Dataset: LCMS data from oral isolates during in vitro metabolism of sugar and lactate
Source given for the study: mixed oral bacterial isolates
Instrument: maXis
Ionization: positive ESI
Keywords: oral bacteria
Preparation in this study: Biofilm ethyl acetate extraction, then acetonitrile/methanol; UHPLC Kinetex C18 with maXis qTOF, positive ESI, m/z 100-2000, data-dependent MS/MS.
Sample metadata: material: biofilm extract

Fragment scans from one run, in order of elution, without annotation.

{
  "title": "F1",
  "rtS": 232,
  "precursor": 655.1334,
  "ions": [[652.0970, 21], [631.1708, 18], [629.1122, 19], [613.1292, 17], [607.0927, 16], [510.1446, 15], [508.1455, 17], [507.0870, 22], [467.0843, 16], [452.0856, 19], [446.1495, 15], [418.1011, 17], [409.1343, 16], [395.1148, 16], [393.1296, 16], [385.0557, 16], [375.0707, 21], [371.0599, 21], [341.0638, 16], [281.0891, 16], [279.0904, 100], [276.0602, 15], [224.8970, 17], [211.9591, 18], [186.0274, 24], [140.0158, 19], [124.0874, 26], [95.8556, 15]]
}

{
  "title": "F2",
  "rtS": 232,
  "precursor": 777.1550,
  "ions": [[630.1117, 12], [629.1058, 36], [615.0854, 23], [614.0955, 34], [613.0952, 100], [612.1007, 29], [611.1008, 48], [609.0892, 11], [538.0493, 17], [508.0275, 12], [507.0287, 13], [491.0985, 13], [474.1071, 12], [472.0823, 13], [458.0894, 20], [410.1364, 12], [409.1286, 15], [408.1240, 11], [394.1095, 16], [392.1135, 36], [391.1219, 15], [351.0210, 13], [335.0093, 14], [323.0674, 12], [303.0604, 12], [303.0382, 20], [301.0727, 15], [279.0905, 59]]
}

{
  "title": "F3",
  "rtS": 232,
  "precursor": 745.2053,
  "ions": [[685.0650, 10], [651.0475, 10], [599.1517, 32], [598.1508, 28], [597.1513, 59], [487.1319, 19], [485.1373, 18], [483.1023, 14], [477.0856, 10], [458.1393, 13], [442.1545, 14], [441.1288, 12], [423.1330, 9], [422.1278, 15], [357.0877, 13], [355.0947, 33], [353.0597, 10], [345.0375, 10], [343.0500, 12], [341.0646, 13], [337.0882, 9], [335.0447, 13], [319.0903, 12], [301.0785, 14], [279.1538, 12], [279.0916, 100], [214.1237, 10], [108.0546, 11]]
}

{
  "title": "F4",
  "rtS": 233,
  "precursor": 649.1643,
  "ions": [[613.0883, 7], [611.1151, 6], [606.0955, 8], [503.1099, 10], [502.1129, 11], [501.1099, 51], [484.1029, 31], [483.1015, 100], [465.0889, 8], [391.0777, 8], [389.0764, 8], [373.0620, 15], [372.1448, 7], [372.0704, 16], [371.0719, 81], [355.0752, 5], [353.0578, 18], [336.0507, 7], [335.0480, 22], [317.0373, 9], [313.0365, 5], [279.0891, 11], [213.1226, 6], [207.1135, 5], [204.0434, 8], [195.0329, 5], [168.0004, 6], [156.0163, 9]]
}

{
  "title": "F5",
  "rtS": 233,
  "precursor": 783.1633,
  "ions": [[637.1160, 24], [617.1041, 16], [617.0838, 19], [616.0912, 46], [615.0912, 100], [614.0959, 62], [613.0965, 67], [613.0144, 16], [599.0572, 15], [527.1537, 18], [526.1045, 14], [492.1047, 24], [476.0903, 15], [460.0845, 16], [456.0934, 20], [420.1453, 16], [396.1074, 15], [394.1220, 24], [393.1197, 29], [377.0334, 23], [373.0543, 15], [353.0675, 14], [290.0498, 16], [289.0485, 20], [279.1308, 16], [279.0921, 64], [263.0782, 15], [213.1068, 24]]
}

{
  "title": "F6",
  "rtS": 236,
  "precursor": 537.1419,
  "ions": [[412.1134, 5], [391.0939, 8], [390.0941, 15], [389.0902, 100], [373.0883, 5], [372.0826, 22], [371.0800, 94], [354.0734, 5], [353.0711, 14], [325.0746, 7], [301.0744, 5], [251.0221, 6], [243.0426, 6], [242.0379, 4], [241.0383, 56], [228.9578, 4], [224.0302, 5], [223.0265, 38], [213.0443, 11], [211.1453, 5], [205.0147, 12], [196.0370, 9], [195.0328, 70], [178.0233, 8], [177.0215, 61], [160.0156, 6], [159.0094, 20]]
}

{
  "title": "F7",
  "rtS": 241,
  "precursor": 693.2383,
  "ions": [[579.2302, 12], [502.1130, 21], [501.1073, 25], [485.1019, 17], [484.0972, 44], [483.1009, 79], [481.0959, 12], [465.1548, 11], [445.1211, 11], [439.0562, 13], [432.0695, 13], [409.0801, 14], [389.0771, 25], [372.0793, 21], [371.0665, 100], [353.0583, 24], [336.0750, 14], [335.0471, 37], [333.0434, 16], [323.0583, 17], [317.1081, 13], [279.0938, 33], [251.0615, 14], [218.0807, 13], [211.1407, 18], [183.8537, 16], [177.0523, 13], [177.0178, 12]]
}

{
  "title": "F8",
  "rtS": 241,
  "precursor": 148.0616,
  "ions": [[146.1505, 20], [136.1056, 17], [135.1039, 100], [134.0977, 28], [132.0772, 24], [131.0472, 47], [131.0010, 21], [130.0675, 28], [121.0867, 27], [121.0627, 44], [120.1000, 21], [120.0847, 26], [107.0528, 26], [106.0409, 21], [104.0544, 16], [103.0516, 49], [102.0484, 29], [91.0515, 23], [84.1061, 31], [74.0419, 32]]
}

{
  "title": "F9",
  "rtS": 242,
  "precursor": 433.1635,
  "ions": [[433.1634, 100], [415.1542, 45], [388.8997, 12], [387.1515, 21], [369.3653, 17], [341.0607, 14], [333.2275, 11], [304.1232, 13], [303.1216, 61], [303.0125, 14], [287.1821, 14], [287.1490, 12], [285.1129, 18], [274.1246, 12], [270.0291, 11], [267.1020, 15], [241.0349, 29], [231.1134, 12], [223.0315, 12], [205.0242, 13], [196.0342, 18], [195.0286, 28], [184.9578, 14], [177.0207, 34], [159.0376, 12], [159.0100, 20], [157.0824, 22], [111.9702, 12]]
}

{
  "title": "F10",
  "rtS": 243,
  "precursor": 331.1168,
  "ions": [[331.1147, 100], [329.0789, 17], [326.1421, 13], [313.1073, 21], [304.1452, 10], [303.1229, 34], [286.1233, 11], [285.1103, 15], [285.0899, 11], [284.1917, 10], [282.0475, 9], [268.1052, 11], [249.0936, 17], [230.0327, 10], [213.1172, 11], [201.0275, 9], [195.1159, 11], [188.0147, 12], [181.0531, 10], [168.1342, 18], [156.0633, 11], [150.0527, 10], [148.0601, 12], [139.1115, 12], [139.0740, 13], [130.0834, 12], [120.0477, 11], [91.0553, 9]]
}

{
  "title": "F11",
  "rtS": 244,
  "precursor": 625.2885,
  "ions": [[625.2867, 10], [623.0292, 41], [622.0322, 100], [570.4986, 10], [540.0201, 10], [506.0982, 11], [490.0558, 10], [477.9837, 14], [469.1812, 11], [433.1616, 31], [417.0550, 10], [415.9625, 17], [413.0363, 10], [388.1632, 13], [338.0937, 13], [331.9770, 11], [331.9505, 13], [328.0334, 13], [307.0750, 13], [301.0714, 17], [292.9175, 10], [287.9441, 10], [279.0901, 14], [276.9495, 10], [265.9483, 10], [242.0722, 10], [223.0308, 12], [211.1394, 10]]
}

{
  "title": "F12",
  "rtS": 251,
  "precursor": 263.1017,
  "ions": [[263.1021, 100], [261.1250, 30], [247.0780, 10], [246.0716, 16], [240.1425, 7], [220.0597, 12], [219.0786, 9], [204.0654, 14], [202.0846, 9], [202.0483, 38], [191.0526, 8], [190.0476, 14], [174.0838, 8], [174.0512, 8], [172.0322, 7], [163.1071, 7], [162.0375, 11], [159.0628, 11], [158.0587, 29], [146.0592, 12], [145.0351, 7], [141.0692, 6], [131.0705, 8], [130.0653, 9], [120.0779, 7], [118.0371, 6], [106.0676, 8], [104.0477, 10]]
}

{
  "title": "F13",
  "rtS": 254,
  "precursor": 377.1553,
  "ions": [[377.1583, 99], [361.1059, 9], [359.2120, 10], [358.1164, 15], [347.1291, 12], [345.1305, 27], [340.1141, 9], [319.0688, 10], [298.2867, 10], [287.1854, 9], [271.1147, 9], [271.0918, 12], [255.0587, 10], [245.0470, 9], [242.0996, 9], [217.0878, 20], [216.0861, 100], [212.1518, 11], [211.1507, 12], [197.0338, 11], [188.0310, 10], [184.0937, 9], [166.0501, 10], [165.0986, 10], [158.0114, 11], [156.0086, 9], [136.0870, 12], [130.0607, 9]]
}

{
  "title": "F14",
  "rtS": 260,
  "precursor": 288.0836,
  "ions": [[288.0839, 100], [272.0615, 51], [268.1019, 49], [268.0610, 68], [262.0282, 48], [255.1223, 47], [252.0611, 55], [245.1313, 62], [241.0707, 57], [229.1020, 53], [222.0518, 70], [214.1469, 48], [213.0835, 53], [212.0948, 48], [204.0377, 49], [202.9969, 53], [197.1169, 98], [197.0757, 50], [182.0575, 53], [172.0992, 53], [161.0596, 48], [156.0037, 48], [144.0432, 51], [142.0602, 53], [132.1092, 70], [131.0192, 46], [125.0697, 88], [121.0999, 54]]
}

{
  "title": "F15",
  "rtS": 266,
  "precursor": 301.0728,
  "ions": [[301.0726, 100], [299.2018, 9], [299.1457, 7], [290.1712, 5], [285.1707, 5], [283.1703, 5], [283.1090, 8], [264.0980, 6], [262.0397, 5], [260.0880, 5], [250.0182, 8], [245.1216, 7], [235.1411, 4], [234.0634, 5], [224.0747, 5], [216.0390, 6], [213.9927, 9], [209.9868, 4], [198.0536, 5], [175.1502, 5], [169.0789, 4], [168.0491, 4], [161.1302, 5], [151.0552, 6], [144.0336, 5], [131.0055, 5], [121.0211, 5], [120.0803, 6]]
}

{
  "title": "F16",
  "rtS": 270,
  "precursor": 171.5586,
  "ions": [[169.0561, 84], [162.0451, 10], [161.0445, 9], [160.0823, 9], [160.0512, 100], [154.0360, 8], [153.0630, 8], [151.0430, 10], [146.0538, 10], [139.0717, 11], [138.0551, 10], [134.0586, 11], [129.0493, 11], [128.0436, 10], [126.0409, 10], [125.0717, 9], [125.0341, 10], [124.0757, 9], [124.0403, 9], [120.0456, 10], [119.0349, 14], [118.9373, 10], [117.0693, 13], [116.9898, 9], [109.0758, 9], [103.0522, 20], [95.0527, 10], [91.0515, 9]]
}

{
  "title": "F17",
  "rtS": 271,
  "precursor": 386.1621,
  "ions": [[384.1201, 13], [345.0534, 15], [323.0851, 7], [319.0974, 26], [317.0580, 12], [305.0995, 7], [301.0869, 6], [289.0821, 7], [279.0875, 7], [266.0928, 7], [265.1028, 12], [264.0996, 100], [256.0696, 7], [240.0349, 8], [231.0894, 8], [227.1205, 9], [224.1166, 14], [219.0593, 10], [203.9016, 9], [201.1406, 9], [184.1127, 7], [177.0022, 6], [173.0938, 7], [172.1144, 8], [169.0610, 7], [168.9964, 7], [135.0594, 8], [120.0806, 12]]
}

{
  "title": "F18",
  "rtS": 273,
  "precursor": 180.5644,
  "ions": [[178.0510, 11], [171.0336, 14], [169.0893, 13], [169.0564, 74], [168.9756, 10], [168.0491, 13], [163.9435, 10], [163.0488, 11], [161.0672, 13], [160.0822, 14], [160.0505, 100], [154.0335, 12], [151.1041, 11], [151.0440, 12], [150.9868, 11], [148.0286, 10], [139.0975, 12], [138.0574, 32], [137.0977, 11], [133.0500, 10], [131.0420, 10], [124.1111, 12], [123.0437, 12], [123.0106, 14], [118.9676, 22], [116.9618, 12], [109.0799, 11], [100.9529, 10]]
}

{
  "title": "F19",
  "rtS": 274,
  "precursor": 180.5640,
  "ions": [[170.9609, 17], [169.0567, 93], [168.0286, 12], [167.0046, 12], [164.0632, 13], [163.9614, 14], [163.0767, 15], [162.0474, 14], [162.0097, 21], [160.0498, 100], [153.1407, 22], [153.0654, 22], [151.1188, 12], [150.0796, 16], [146.0520, 12], [145.0806, 15], [145.0543, 14], [141.9655, 15], [138.0562, 26], [136.8628, 11], [135.1102, 13], [132.0681, 12], [113.9585, 13], [110.0569, 12], [108.0525, 14], [103.0510, 13], [100.9569, 13], [98.9713, 12]]
}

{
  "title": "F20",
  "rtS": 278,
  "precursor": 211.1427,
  "ions": [[211.1414, 100], [209.1273, 11], [195.1243, 9], [194.0289, 9], [192.1064, 8], [191.1140, 12], [185.1742, 11], [185.0676, 11], [183.1415, 9], [182.1311, 10], [168.9913, 10], [167.0605, 10], [166.0835, 9], [164.9862, 8], [164.1141, 9], [155.1532, 8], [155.0715, 8], [154.0705, 9], [152.9596, 11], [139.1233, 11], [138.1285, 10], [137.0047, 8], [136.9070, 10], [135.0967, 12], [130.0177, 9], [126.0699, 9], [121.0671, 9], [110.0747, 8]]
}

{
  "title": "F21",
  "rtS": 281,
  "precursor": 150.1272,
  "ions": [[150.1264, 100], [137.1187, 9], [136.1065, 20], [135.1022, 97], [134.0942, 32], [132.0818, 10], [120.0813, 10], [113.9394, 6], [106.0574, 6]]
}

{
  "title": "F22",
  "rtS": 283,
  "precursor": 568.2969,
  "ions": [[568.3033, 21], [508.5429, 13], [501.0037, 11], [438.2023, 16], [437.1996, 38], [420.9725, 12], [410.2189, 23], [409.2100, 39], [358.1038, 11], [338.1332, 26], [329.2314, 29], [328.2229, 93], [327.9529, 13], [324.2530, 11], [313.1206, 11], [307.0645, 13], [292.1252, 12], [284.1362, 34], [251.1436, 11], [241.1449, 11], [231.0887, 12], [230.1101, 11], [197.1288, 19], [195.0756, 11], [169.1334, 100], [155.1101, 11], [130.0679, 21], [107.9637, 11]]
}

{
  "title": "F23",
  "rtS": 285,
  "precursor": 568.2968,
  "ions": [[568.2987, 45], [550.2881, 21], [451.6798, 12], [438.2056, 29], [437.1997, 45], [436.0250, 11], [410.2070, 11], [409.2140, 22], [392.0858, 10], [339.1455, 11], [338.1312, 27], [334.0520, 10], [329.2280, 26], [328.2227, 87], [309.7212, 10], [308.1279, 10], [289.1463, 12], [286.1029, 12], [284.1368, 10], [241.0831, 19], [231.1634, 16], [213.0798, 16], [197.1254, 16], [195.0774, 14], [189.0247, 11], [170.0589, 10], [169.1342, 100], [130.0685, 16]]
}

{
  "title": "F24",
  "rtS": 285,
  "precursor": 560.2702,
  "ions": [[513.1303, 14], [446.2134, 10], [445.2089, 57], [436.5274, 13], [430.1957, 10], [425.6639, 10], [355.1171, 15], [346.2127, 12], [344.1186, 10], [315.1431, 11], [308.0477, 12], [307.1725, 10], [306.1163, 15], [303.0888, 13], [295.1127, 17], [289.1091, 10], [281.0936, 17], [280.9936, 11], [279.1268, 14], [235.0925, 10], [211.1059, 20], [209.1035, 11], [149.0050, 12], [137.0828, 23], [136.0748, 100], [117.0975, 11], [117.0694, 10], [116.0713, 10]]
}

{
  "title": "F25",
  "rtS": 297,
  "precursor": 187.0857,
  "ions": [[187.0854, 100], [185.0741, 21], [176.1409, 12], [174.0785, 15], [171.1016, 16], [161.0596, 12], [159.0912, 32], [157.0757, 14], [152.9916, 19], [151.9924, 11], [151.0531, 12], [147.0568, 14], [146.0577, 16], [145.0599, 14], [144.0456, 17], [142.0768, 13], [139.0060, 11], [134.9623, 14], [134.0930, 11], [128.0486, 11], [125.0940, 20], [119.0497, 17], [117.0607, 12], [116.9338, 18], [107.0587, 13], [104.0463, 14], [98.9654, 12], [97.1014, 12]]
}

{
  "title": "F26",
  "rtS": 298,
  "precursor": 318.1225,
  "ions": [[318.1224, 100], [302.1093, 7], [302.0479, 6], [301.1089, 6], [300.1988, 6], [283.1050, 15], [273.1204, 16], [269.9409, 7], [263.0801, 8], [258.1148, 7], [256.0090, 8], [245.0657, 9], [222.9424, 6], [209.1207, 6], [200.1153, 8], [197.0115, 6], [182.0838, 19], [181.0753, 13], [180.9487, 7], [179.1030, 6], [175.1503, 6], [172.0908, 8], [171.0920, 12], [149.0972, 6], [144.0804, 10], [132.0800, 7], [130.0650, 11], [116.0712, 6]]
}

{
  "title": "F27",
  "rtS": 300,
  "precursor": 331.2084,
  "ions": [[331.2101, 100], [329.1922, 14], [320.9785, 16], [313.2014, 17], [313.1157, 18], [313.0607, 13], [287.1313, 14], [287.1046, 14], [284.9529, 18], [265.2451, 14], [254.0819, 17], [249.0465, 15], [241.1155, 13], [230.1051, 17], [215.0759, 15], [212.0025, 13], [196.0974, 17], [195.9443, 17], [184.0694, 15], [182.1085, 13], [169.0652, 18], [167.0777, 16], [163.0564, 15], [154.0606, 14], [151.0709, 14], [144.0289, 13], [136.0453, 16], [121.9831, 17]]
}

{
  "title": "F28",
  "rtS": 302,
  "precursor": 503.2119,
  "ions": [[503.2126, 47], [482.2267, 10], [430.2037, 24], [363.0651, 10], [344.1181, 10], [341.4240, 11], [324.9545, 10], [322.0512, 12], [301.0775, 22], [297.1991, 10], [284.1509, 14], [282.0506, 11], [268.0463, 10], [257.1232, 10], [245.0935, 12], [230.0982, 22], [229.0970, 100], [185.0821, 11], [184.0748, 77], [183.0898, 31], [171.1167, 10], [166.0833, 10], [163.0892, 10], [156.0815, 17], [146.0602, 16], [134.9853, 10], [131.0692, 10], [119.0716, 10]]
}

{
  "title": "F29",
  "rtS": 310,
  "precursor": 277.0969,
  "ions": [[277.0986, 100], [268.1081, 33], [249.1161, 39], [243.9805, 42], [241.2278, 34], [231.0557, 38], [226.0219, 34], [223.0728, 32], [216.0943, 32], [213.1112, 62], [205.1208, 37], [205.0745, 33], [205.0437, 41], [204.0423, 93], [198.0954, 34], [188.1017, 32], [186.0297, 99], [171.0932, 51], [169.9640, 32], [157.1178, 35], [156.0110, 85], [135.1123, 36], [135.0641, 33], [124.0838, 93], [115.0453, 33], [110.9773, 39], [108.0438, 87], [95.0606, 33]]
}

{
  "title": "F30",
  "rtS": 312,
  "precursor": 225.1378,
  "ions": [[225.1379, 96], [213.0110, 13], [210.1223, 15], [209.1121, 10], [207.1075, 21], [205.0670, 10], [204.9531, 15], [196.1559, 10], [194.0095, 15], [191.1020, 11], [190.0920, 11], [185.1120, 10], [183.0541, 11], [182.0829, 100], [181.0753, 24], [178.0377, 13], [173.0126, 12], [163.0792, 14], [161.9717, 13], [154.0714, 15], [150.0503, 12], [140.0510, 11], [137.0303, 12], [134.0908, 10], [133.9688, 15], [132.0863, 10], [122.1017, 10], [122.0704, 14]]
}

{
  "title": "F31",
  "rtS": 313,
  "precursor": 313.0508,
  "ions": [[313.0499, 100], [311.1493, 15], [311.0816, 56], [301.1019, 12], [245.1124, 14], [237.0381, 12], [235.0802, 12], [229.2675, 11], [225.0817, 12], [219.1386, 14], [211.1061, 11], [210.1050, 12], [208.1013, 29], [204.0420, 28], [193.0001, 11], [192.0678, 13], [188.0828, 12], [186.0288, 17], [185.0768, 12], [174.1073, 13], [156.0761, 23], [155.0622, 14], [154.0705, 14], [143.0048, 16], [142.0056, 17], [124.0852, 19], [123.0785, 12], [107.0583, 13]]
}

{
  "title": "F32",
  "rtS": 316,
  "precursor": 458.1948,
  "ions": [[412.1595, 9], [409.2146, 11], [400.1686, 10], [396.1503, 9], [388.1628, 10], [379.1216, 9], [347.1303, 9], [345.2033, 9], [330.9741, 10], [327.1010, 8], [280.0743, 11], [277.0153, 8], [245.1032, 8], [242.0778, 9], [231.9269, 9], [230.1598, 20], [229.1556, 100], [222.9660, 11], [211.0367, 11], [203.0251, 10], [197.1258, 15], [183.1463, 9], [170.0652, 9], [164.0681, 10], [149.0097, 9], [143.0737, 12], [131.0078, 8], [118.0845, 9]]
}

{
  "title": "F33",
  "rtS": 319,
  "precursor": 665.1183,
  "ions": [[665.1238, 47], [661.5082, 13], [645.1086, 25], [575.1140, 12], [508.1139, 14], [418.0736, 15], [385.0871, 12], [385.0468, 19], [373.0586, 25], [360.1864, 13], [357.1544, 12], [357.0455, 16], [357.0154, 13], [356.1201, 12], [356.0443, 25], [355.0451, 100], [350.0281, 13], [334.0749, 18], [333.0618, 36], [326.2142, 14], [312.0817, 24], [311.0779, 53], [302.1241, 18], [251.0870, 12], [240.1106, 12], [205.1098, 14], [156.0733, 12], [156.0063, 14]]
}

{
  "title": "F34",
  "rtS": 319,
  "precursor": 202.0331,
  "ions": [[202.0329, 100], [198.0218, 8], [193.1302, 9], [193.0758, 8], [193.0273, 40], [191.0307, 11], [180.0035, 10], [174.1259, 8], [172.0827, 8], [170.0521, 58], [167.0483, 8], [163.0007, 8], [161.9668, 9], [161.1329, 10], [161.1102, 9], [161.0481, 18], [158.0015, 9], [156.0123, 22], [155.9691, 11], [149.0694, 10], [146.0965, 8], [143.0335, 11], [131.0606, 15], [116.9511, 8], [109.0695, 9], [108.0481, 22], [103.0551, 10], [92.0483, 10]]
}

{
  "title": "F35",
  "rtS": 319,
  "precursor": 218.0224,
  "ions": [[216.0305, 35], [214.0821, 26], [212.0306, 16], [211.0412, 14], [204.0265, 19], [202.0318, 100], [200.9939, 16], [200.1099, 18], [196.0141, 16], [194.0264, 12], [193.0254, 19], [172.1118, 15], [172.0805, 12], [170.0525, 32], [163.0007, 12], [161.0472, 15], [159.9843, 12], [159.0302, 14], [156.0092, 14], [155.0271, 14], [143.0478, 14], [131.0612, 15], [126.0254, 14], [125.0698, 13], [109.0490, 13], [108.0609, 18], [108.0449, 24], [107.1247, 18]]
}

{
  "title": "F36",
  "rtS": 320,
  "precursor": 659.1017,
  "ions": [[659.0979, 12], [657.2864, 12], [558.0651, 7], [481.0540, 6], [431.2190, 8], [414.2007, 7], [408.1585, 7], [403.0575, 8], [387.0596, 6], [386.0494, 11], [385.0462, 11], [367.0469, 6], [351.0305, 13], [350.1634, 8], [350.0378, 23], [349.0362, 100], [348.1797, 8], [339.2168, 11], [321.0393, 7], [311.0749, 12], [308.1490, 6], [299.1666, 6], [272.0420, 7], [243.0844, 7], [185.0689, 7], [156.0783, 9], [156.0087, 9], [124.0824, 6]]
}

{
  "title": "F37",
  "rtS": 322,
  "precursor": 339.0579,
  "ions": [[337.0711, 9], [333.0175, 9], [332.0511, 9], [331.0512, 21], [330.1344, 14], [330.0547, 100], [329.8904, 9], [327.7924, 10], [312.0823, 16], [311.0802, 94], [306.0612, 14], [288.0556, 18], [250.0055, 17], [233.0063, 9], [231.9953, 9], [230.0439, 11], [212.1300, 9], [212.0326, 11], [173.0546, 9], [170.9688, 9], [165.9325, 9], [164.0480, 9], [160.0572, 9], [156.0760, 35], [156.0112, 44], [143.0383, 9], [128.9501, 8], [108.0452, 13]]
}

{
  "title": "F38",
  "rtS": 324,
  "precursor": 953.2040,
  "ions": [[663.2328, 8], [663.1335, 28], [662.1355, 29], [661.1332, 74], [660.1021, 7], [659.1064, 15], [647.1360, 9], [646.1074, 6], [645.2298, 6], [645.1232, 30], [644.1252, 51], [643.1206, 100], [639.1608, 6], [568.0821, 12], [506.1199, 8], [488.1170, 7], [417.4888, 7], [334.0630, 12], [333.1156, 6], [333.0614, 26], [313.1281, 6], [313.0823, 7], [312.0763, 11], [311.0802, 37], [310.9578, 6], [202.0325, 7], [156.0798, 7], [132.1025, 6]]
}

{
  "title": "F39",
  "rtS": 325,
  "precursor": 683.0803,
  "ions": [[667.1218, 5], [666.1182, 5], [665.1174, 29], [663.1271, 8], [647.1151, 4], [646.1172, 5], [645.1133, 10], [391.0097, 5], [375.0537, 13], [373.0541, 14], [371.2418, 6], [360.0156, 4], [313.0727, 6], [312.0819, 16], [311.0797, 100], [277.0821, 5], [261.1079, 5], [230.0783, 5], [156.0756, 10], [156.0122, 9], [149.8533, 4], [108.0443, 5]]
}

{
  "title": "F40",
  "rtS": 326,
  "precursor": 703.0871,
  "ions": [[701.0938, 19], [685.0847, 13], [683.0829, 28], [677.1080, 17], [660.1018, 24], [659.1060, 47], [398.1721, 12], [396.1556, 16], [394.4600, 12], [391.0217, 28], [386.0676, 13], [385.0482, 62], [373.0740, 12], [371.0302, 16], [367.0450, 11], [356.0489, 14], [355.0444, 63], [349.0341, 16], [333.1047, 13], [333.0655, 14], [327.2749, 12], [313.0857, 15], [312.0799, 17], [311.0814, 100], [245.1116, 12], [157.0129, 12], [156.0727, 35], [156.0098, 23]]
}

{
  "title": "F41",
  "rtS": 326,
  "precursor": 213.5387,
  "ions": [[212.0329, 37], [211.9943, 16], [211.0338, 16], [203.0317, 29], [202.0327, 100], [198.0170, 28], [195.1209, 23], [194.0243, 15], [187.1221, 19], [180.0145, 15], [179.0612, 19], [172.0822, 15], [172.0495, 14], [170.0735, 25], [170.0526, 20], [165.9866, 19], [161.0463, 15], [156.0612, 18], [156.0123, 27], [153.1248, 14], [140.0150, 17], [131.0469, 17], [124.9678, 18], [119.0872, 16], [117.0008, 14], [110.9128, 20], [108.0430, 55], [93.0585, 20]]
}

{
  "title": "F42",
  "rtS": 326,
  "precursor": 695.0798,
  "ions": [[679.1166, 10], [677.0635, 29], [660.0972, 12], [659.0891, 18], [658.3278, 10], [519.5505, 10], [415.0395, 10], [411.0034, 11], [386.2199, 11], [386.1887, 13], [385.2204, 15], [385.0571, 11], [384.1872, 11], [383.2564, 11], [365.2364, 11], [342.1419, 12], [333.0605, 10], [321.0222, 11], [318.0443, 11], [313.0783, 18], [311.0822, 100], [285.0174, 10], [270.0266, 11], [248.0756, 10], [245.1064, 12], [212.0899, 11], [156.0075, 11], [92.1038, 10]]
}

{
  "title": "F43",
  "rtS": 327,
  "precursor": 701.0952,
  "ions": [[701.0864, 12], [681.0886, 11], [659.2562, 10], [659.1055, 21], [547.1105, 10], [392.2113, 11], [392.1770, 14], [392.0190, 14], [391.0227, 15], [390.2346, 9], [389.6536, 10], [387.1892, 11], [385.0547, 32], [369.0491, 10], [356.0431, 12], [355.0427, 100], [349.0183, 10], [335.9702, 9], [334.0787, 11], [333.0622, 23], [323.0483, 9], [313.0799, 14], [311.0803, 98], [254.0096, 10], [237.0478, 9], [178.8613, 10], [156.0779, 11], [108.0472, 10]]
}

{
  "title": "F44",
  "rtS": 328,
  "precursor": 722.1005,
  "ions": [[691.3609, 12], [661.1074, 17], [660.1100, 13], [659.0998, 34], [562.0507, 13], [538.2438, 14], [430.0293, 16], [412.0642, 12], [411.2365, 23], [410.1861, 15], [397.0286, 15], [387.0451, 12], [386.0559, 13], [385.0511, 57], [368.0434, 23], [367.0345, 26], [355.0373, 11], [349.0244, 19], [333.0683, 29], [313.7266, 13], [313.0866, 14], [312.0815, 11], [311.0806, 100], [278.0129, 12], [270.1375, 15], [175.0982, 17], [156.0711, 13], [131.0650, 13]]
}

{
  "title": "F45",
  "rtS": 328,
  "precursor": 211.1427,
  "ions": [[211.1435, 66], [204.0322, 13], [202.1426, 13], [202.0336, 100], [198.0205, 24], [195.1273, 17], [194.1170, 13], [194.0279, 19], [193.0267, 53], [186.9886, 15], [185.0716, 16], [184.0204, 28], [180.9249, 11], [175.0110, 13], [170.0493, 38], [169.0171, 11], [162.0604, 13], [161.0421, 14], [156.0110, 28], [152.0416, 11], [151.9608, 14], [150.0626, 14], [149.0051, 11], [142.0770, 11], [132.0956, 11], [123.0526, 12], [118.0502, 11], [108.0450, 41]]
}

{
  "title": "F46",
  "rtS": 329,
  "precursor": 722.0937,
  "ions": [[660.1044, 13], [659.0956, 46], [645.1166, 13], [556.0758, 12], [506.1610, 11], [414.1392, 15], [413.2183, 12], [410.1844, 12], [410.1367, 12], [403.0573, 21], [388.0303, 12], [385.0504, 31], [373.1310, 13], [367.0563, 15], [367.0295, 15], [351.1500, 12], [333.0626, 15], [313.0808, 20], [311.0822, 100], [278.1783, 12], [260.0869, 12], [255.7803, 15], [245.0937, 12], [245.0691, 15], [216.0715, 13], [181.1014, 12], [157.0161, 12], [138.1261, 12]]
}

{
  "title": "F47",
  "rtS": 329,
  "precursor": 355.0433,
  "ions": [[355.0465, 12], [353.0900, 100], [353.0364, 9], [321.0679, 11], [312.0869, 7], [311.0817, 11], [310.1624, 7], [290.1208, 7], [287.1128, 9], [273.2599, 9], [272.0847, 8], [243.1031, 7], [236.0364, 8], [229.0992, 7], [215.0703, 10], [209.9842, 7], [198.0197, 14], [180.0969, 7], [173.0640, 14], [173.0311, 7], [156.9936, 7], [156.0749, 25], [155.0671, 14], [154.0604, 23], [149.0512, 8], [145.0592, 8], [141.0599, 9], [134.0633, 19]]
}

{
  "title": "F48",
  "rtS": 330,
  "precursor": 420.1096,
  "ions": [[420.1069, 100], [418.2180, 16], [385.0463, 11], [367.0428, 13], [324.0780, 11], [312.0736, 9], [306.1181, 12], [273.1549, 9], [266.1074, 9], [265.1072, 9], [264.0941, 34], [249.0682, 11], [245.0963, 9], [233.0817, 10], [229.1535, 15], [229.0121, 11], [214.1007, 10], [212.7850, 11], [208.0759, 10], [191.0808, 9], [176.0515, 10], [162.0554, 16], [158.0035, 9], [157.0136, 10], [156.0101, 21], [142.0585, 8], [113.1029, 9], [108.0403, 17]]
}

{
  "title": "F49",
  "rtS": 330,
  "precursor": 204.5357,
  "ions": [[203.0319, 32], [202.0328, 100], [201.0025, 17], [197.0146, 15], [194.0270, 12], [193.0267, 50], [186.0358, 13], [180.9731, 12], [174.0499, 16], [172.0493, 14], [170.0519, 91], [169.1232, 13], [161.0440, 36], [160.0762, 11], [159.0604, 13], [158.0649, 16], [158.0066, 23], [157.0161, 14], [152.0393, 14], [144.0458, 11], [139.9854, 16], [139.1071, 13], [139.0742, 12], [133.0571, 16], [131.0650, 14], [131.0035, 14], [129.0676, 11], [108.0440, 44]]
}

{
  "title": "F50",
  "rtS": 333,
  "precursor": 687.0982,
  "ions": [[667.1589, 14], [597.1697, 12], [558.2006, 14], [553.1630, 12], [388.0884, 12], [385.0491, 16], [380.0667, 15], [376.1316, 11], [375.0725, 17], [374.1910, 13], [364.1836, 11], [355.0360, 14], [335.0551, 15], [333.0602, 100], [327.0437, 13], [313.0809, 15], [312.0818, 30], [311.0775, 88], [307.2001, 14], [303.1335, 12], [299.2041, 11], [252.1241, 14], [215.1400, 16], [157.0930, 15], [157.0756, 12], [156.0738, 14], [156.0086, 18], [108.0421, 12]]
}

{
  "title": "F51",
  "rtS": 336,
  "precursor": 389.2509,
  "ions": [[389.2470, 100], [385.0269, 13], [373.0464, 9], [371.1023, 14], [367.0388, 11], [359.2501, 10], [351.1388, 10], [348.9370, 9], [341.0721, 10], [333.0594, 11], [303.1236, 11], [293.0537, 11], [292.0642, 10], [281.1004, 11], [253.1441, 13], [243.1124, 10], [239.0565, 10], [229.0090, 11], [209.1266, 9], [186.0004, 9], [185.0797, 10], [170.0473, 9], [167.0766, 10], [151.0432, 11], [149.0075, 10], [147.1159, 9], [131.0876, 12], [109.1008, 9]]
}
